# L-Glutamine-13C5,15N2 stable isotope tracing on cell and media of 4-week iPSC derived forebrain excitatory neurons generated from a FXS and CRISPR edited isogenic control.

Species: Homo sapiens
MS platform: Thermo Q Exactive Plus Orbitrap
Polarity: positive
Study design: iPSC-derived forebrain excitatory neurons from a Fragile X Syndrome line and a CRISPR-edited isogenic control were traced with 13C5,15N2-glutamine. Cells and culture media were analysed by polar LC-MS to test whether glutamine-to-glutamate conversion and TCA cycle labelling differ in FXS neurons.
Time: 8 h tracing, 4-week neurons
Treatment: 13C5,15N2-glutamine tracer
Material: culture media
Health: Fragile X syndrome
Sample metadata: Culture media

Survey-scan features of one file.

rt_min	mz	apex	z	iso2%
4.24	220.097	1.4e5	-	-
4.24	112.112	1.0e5	-	-
4.24	323.095	9.5e4	-	-
4.24	261.110	8.8e4	-	-
4.24	113.060	7.2e4	-	-
4.24	360.362	5.7e4	-	-
4.24	475.169	5.7e4	-	-
4.24	252.073	4.7e4	-	-
4.27	505.174	1.0e5	-	-
4.27	304.074	7.4e4	-	-
4.27	81.070	6.2e4	-	-
4.27	242.087	5.9e4	-	-
4.27	208.170	4.6e4	-	-
4.29	90.092	7.4e5	-	-
4.29	264.082	4.1e5	-	-
4.29	166.050	1.5e5	-	-
4.29	220.151	1.2e5	-	-
4.29	138.034	8.0e4	-	-
4.29	167.118	6.7e4	-	-
4.29	220.011	6.5e4	-	-
4.29	133.086	5.0e4	-	-
4.29	98.073	3.9e4	-	-
4.32	206.067	6.3e4	-	-
4.34	251.070	4.4e5	-	-
4.36	184.097	9.7e5	-	-
4.36	90.055	6.2e5	-	-
4.36	483.193	1.2e5	-	-
4.36	106.032	9.6e4	-	-
4.36	235.080	9.3e4	-	-
4.36	267.077	7.8e4	-	-
4.36	265.155	7.7e4	-	-
4.36	346.073	6.9e4	-	-
4.36	365.207	6.9e4	-	-
4.36	165.102	5.6e4	-	-
4.36	265.085	5.6e4	-	-
4.36	290.269	5.2e4	-	-
4.39	221.116	3.1e5	-	-
4.39	226.053	2.3e5	-	-
4.39	149.092	2.2e5	-	-
4.39	98.024	1.2e5	-	-
4.39	280.056	9.1e4	-	-
4.39	140.126	4.8e4	-	-
4.41	243.103	8.8e5	1	-
4.41	246.114	2.0e5	-	-
4.41	461.211	1.8e5	-	-
4.41	257.041	1.0e5	-	-
4.41	169.134	9.4e4	-	-
4.41	246.099	7.2e4	-	-
4.41	187.144	7.0e4	-	-
4.41	261.134	6.0e4	-	-
4.41	162.076	5.8e4	-	-
4.41	190.144	4.4e4	-	-
4.43	113.071	9.6e5	-	-
4.43	118.087	9.4e5	-	-
4.43	87.056	9.2e5	-	-
4.43	128.082	9.0e5	-	-
4.43	89.071	8.9e5	-	-
4.43	100.051	8.5e5	-	-
4.43	156.077	8.1e5	-	-
4.43	141.077	8.0e5	-	-
4.43	131.082	7.6e5	-	-
4.43	154.097	7.4e5	-	-
4.43	155.093	7.1e5	-	-
4.43	115.087	6.9e5	-	-
4.43	144.077	6.6e5	-	-
4.43	151.098	6.2e5	-	-
4.43	170.092	6.0e5	-	-
4.43	99.067	5.8e5	-	-
4.43	85.040	5.7e5	-	-
4.43	145.097	5.7e5	-	-
4.43	103.087	5.2e5	-	-
4.43	167.093	5.2e5	-	-
4.43	84.056	5.1e5	-	-
4.43	129.066	4.6e5	-	-
4.43	142.098	4.3e5	-	-
4.43	154.990	3.5e5	-	-
4.43	153.077	3.4e5	-	-
4.43	168.113	3.4e5	-	-
4.43	181.109	3.3e5	-	-
4.43	159.077	3.0e5	-	-
4.43	142.061	2.8e5	-	-
4.43	324.091	2.5e5	-	-
4.43	165.077	2.5e5	-	-
4.43	168.069	2.4e5	-	-
4.43	184.108	2.3e5	-	-
4.43	182.093	2.2e5	-	-
4.43	139.062	2.1e5	-	-
4.43	115.051	2.0e5	-	-
4.43	127.050	1.9e5	-	-
4.43	132.066	1.9e5	-	-
4.43	195.088	1.8e5	-	-
4.43	174.113	1.7e5	-	-
4.43	178.109	1.6e5	-	-
4.43	74.072	1.5e5	-	-
4.43	162.112	1.4e5	-	-
4.43	198.124	1.4e5	-	-
4.43	111.067	1.2e5	-	-
4.43	223.021	1.1e5	-	-
4.43	121.076	8.6e4	-	-
4.43	84.064	8.6e4	-	-
4.43	170.129	7.9e4	-	-
4.43	215.103	7.8e4	-	-
4.43	200.237	6.9e4	-	-
4.43	133.097	6.8e4	-	-
4.46	220.129	5.1e5	-	-
4.46	88.113	3.7e5	-	-
4.46	258.074	3.3e5	-	-
4.46	290.123	3.0e5	-	-
4.46	160.097	1.9e5	-	-
4.46	137.059	1.4e5	-	-
4.46	185.100	1.1e5	-	-
4.46	400.244	1.0e5	-	-
4.46	108.081	1.0e5	-	-
4.46	183.078	9.6e4	-	-
4.46	188.038	9.3e4	-	-
4.46	265.176	7.5e4	-	-
4.46	469.196	7.5e4	-	-
4.46	136.048	6.8e4	-	-
4.46	311.269	5.3e4	-	-
4.48	245.095	5.8e5	-	-
4.48	220.104	1.9e5	-	-
4.48	227.085	1.1e5	-	-
4.48	223.125	7.5e4	-	-
4.48	424.050	5.3e4	-	-
4.48	298.095	4.9e4	-	-
4.51	210.134	7.9e5	1	-
4.51	220.109	4.3e5	-	-
4.51	275.075	1.9e5	-	-
4.51	291.049	7.8e4	-	-
4.51	150.078	7.5e4	-	-
4.51	218.103	7.5e4	-	-
4.51	284.961	7.1e4	-	-
4.51	220.013	7.0e4	-	-
4.51	138.049	6.4e4	-	-
4.53	369.149	1.6e5	-	-
4.53	268.177	8.4e4	-	-
4.53	593.133	8.0e4	-	-
4.53	125.038	7.8e4	-	-
4.53	168.150	7.4e4	-	-
4.55	212.103	3.1e5	-	-
4.55	328.139	1.6e5	-	-
4.55	163.112	6.9e4	-	-
4.55	137.107	5.5e4	-	-
4.55	417.377	4.5e4	-	-
4.58	85.029	1.1e5	-	-
4.58	178.086	6.2e4	-	-
4.58	186.185	5.7e4	-	-
4.60	353.116	5.0e5	1	-
4.60	145.134	1.3e5	-	-
4.60	154.123	8.2e4	-	-
4.63	115.087	5.6e5	-	-
4.63	260.072	1.8e5	-	-
4.63	423.206	1.2e5	-	-
4.63	199.157	1.1e5	-	-
4.63	127.062	5.0e4	-	-
4.65	258.170	5.3e5	-	-
4.65	244.098	5.1e5	-	-
4.65	216.232	2.1e5	-	-
4.65	416.373	1.9e5	-	-
4.65	120.074	1.7e5	-	-
4.65	112.112	1.4e5	-	-
4.65	196.097	1.0e5	-	-
4.65	146.154	9.5e4	-	-
4.65	786.599	7.8e4	-	-
4.65	236.164	6.3e4	-	-
4.67	97.076	9.0e5	-	-
4.67	250.051	4.8e5	-	-
4.67	221.149	3.0e5	-	-
4.67	241.155	2.8e5	-	-
4.67	166.077	2.6e5	-	-
4.67	89.108	2.5e5	-	-
4.67	284.197	1.8e5	-	-
4.67	122.081	1.7e5	-	-
4.67	313.176	1.2e5	-	-
4.67	389.997	1.0e5	-	-
4.67	166.064	1.0e5	-	-
4.67	215.139	9.8e4	-	-
4.67	184.073	9.5e4	-	-
4.67	375.098	9.3e4	-	-
4.67	328.296	8.0e4	-	-
4.67	286.310	6.9e4	-	-
4.67	255.145	6.9e4	-	-
4.70	146.081	4.3e5	-	-
4.70	374.023	3.7e5	-	-
4.70	146.118	3.5e5	-	-
4.70	120.102	3.4e5	-	-
4.70	146.165	2.4e5	-	-
4.70	182.081	2.4e5	-	-
4.70	129.139	1.9e5	-	-
4.70	251.185	1.6e5	-	-
4.70	415.050	1.5e5	-	-
4.70	200.092	1.1e5	-	-
4.70	105.070	8.9e4	-	-
4.70	188.129	8.7e4	-	-
4.70	228.123	7.9e4	-	-
4.70	155.107	7.8e4	-	-
4.70	234.149	6.6e4	-	-
4.70	703.575	5.3e4	-	-
4.72	190.108	3.0e5	-	-
4.72	237.087	2.9e5	-	-
